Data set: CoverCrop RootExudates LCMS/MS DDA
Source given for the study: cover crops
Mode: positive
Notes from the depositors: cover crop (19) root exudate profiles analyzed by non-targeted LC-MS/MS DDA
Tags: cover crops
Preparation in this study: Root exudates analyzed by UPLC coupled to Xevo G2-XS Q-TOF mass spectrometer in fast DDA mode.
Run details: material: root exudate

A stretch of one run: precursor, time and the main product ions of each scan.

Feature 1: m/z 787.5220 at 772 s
94.0697 ... 3%; 184.0730 ... 3%; 315.2906 ... 4%; 335.3820 ... 3%; 460.0400 ... 4%; 642.4116 ... 6%; 685.3809 ... 3%; 707.8621 ... 3%; 767.4906 ... 3%; 787.5309 ... 100%

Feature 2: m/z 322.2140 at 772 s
165.0510 ... 100%; 186.1251 ... 39%; 233.1156 ... 70%; 235.0950 ... 46%; 238.0067 ... 52%; 249.1156 ... 80%; 263.1605 ... 46%; 281.0585 ... 41%; 283.2690 ... 46%; 307.2407 ... 44%

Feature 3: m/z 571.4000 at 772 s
57.0699 ... 17%; 107.0963 ... 19%; 133.0866 ... 100%; 187.1411 ... 52%; 286.8994 ... 17%; 333.8978 ... 25%; 371.2396 ... 61%; 459.3355 ... 26%; 511.4762 ... 38%; 547.6983 ... 20%

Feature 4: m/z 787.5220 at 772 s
108.0815 ... 2%; 173.1151 ... 2%; 219.2110 ... 3%; 368.1613 ... 3%; 482.0530 ... 3%; 510.2590 ... 2%; 543.7482 ... 7%; 576.3845 ... 2%; 771.6248 ... 3%; 787.5193 ... 100%

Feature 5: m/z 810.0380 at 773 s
403.9734 ... 6%; 433.8445 ... 2%; 455.9667 ... 2%; 459.9823 ... 2%; 501.8484 ... 2%; 533.1983 ... 2%; 542.3170 ... 3%; 620.9213 ... 2%; 688.3823 ... 3%; 810.0443 ... 100%

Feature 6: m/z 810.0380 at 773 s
133.9581 ... 2%; 273.1826 ... 2%; 576.3712 ... 4%; 590.9452 ... 3%; 598.4077 ... 3%; 622.4484 ... 3%; 637.3073 ... 2%; 764.4810 ... 4%; 781.0240 ... 5%; 810.0380 ... 100%

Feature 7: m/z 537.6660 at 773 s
135.1187 ... 40%; 139.1007 ... 36%; 154.1294 ... 36%; 211.2064 ... 36%; 234.0558 ... 60%; 297.9873 ... 36%; 378.7847 ... 42%; 442.2267 ... 40%; 493.2515 ... 70%; 501.3557 ... 100%

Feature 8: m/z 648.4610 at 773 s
108.0886 ... 48%; 261.0600 ... 61%; 401.9441 ... 29%; 455.7579 ... 21%; 473.2937 ... 22%; 576.3730 ... 38%; 606.8892 ... 34%; 619.4833 ... 20%; 620.4276 ... 20%; 648.4622 ... 100%

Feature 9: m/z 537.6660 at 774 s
82.9436 ... 56%; 141.0907 ... 35%; 201.0851 ... 68%; 208.0717 ... 44%; 224.0713 ... 33%; 247.0435 ... 39%; 267.2529 ... 36%; 340.1984 ... 33%; 345.7691 ... 39%; 497.3026 ... 100%

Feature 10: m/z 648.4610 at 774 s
117.0901 ... 23%; 137.1099 ... 61%; 140.0700 ... 23%; 211.2078 ... 24%; 261.2112 ... 28%; 273.2614 ... 25%; 415.1112 ... 30%; 572.1320 ... 31%; 607.4249 ... 27%; 648.4687 ... 100%

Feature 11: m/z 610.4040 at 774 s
149.0950 ... 63%; 151.0962 ... 50%; 184.1361 ... 50%; 289.2010 ... 50%; 305.1795 ... 60%; 313.1505 ... 70%; 342.2891 ... 63%; 567.4439 ... 70%; 576.3840 ... 100%; 576.8941 ... 58%

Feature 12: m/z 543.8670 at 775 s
97.1007 ... 31%; 123.0453 ... 34%; 160.0217 ... 72%; 290.1449 ... 100%; 379.2095 ... 35%; 392.1486 ... 32%; 458.3371 ... 44%; 507.4490 ... 35%; 513.3820 ... 38%; 528.4686 ... 41%
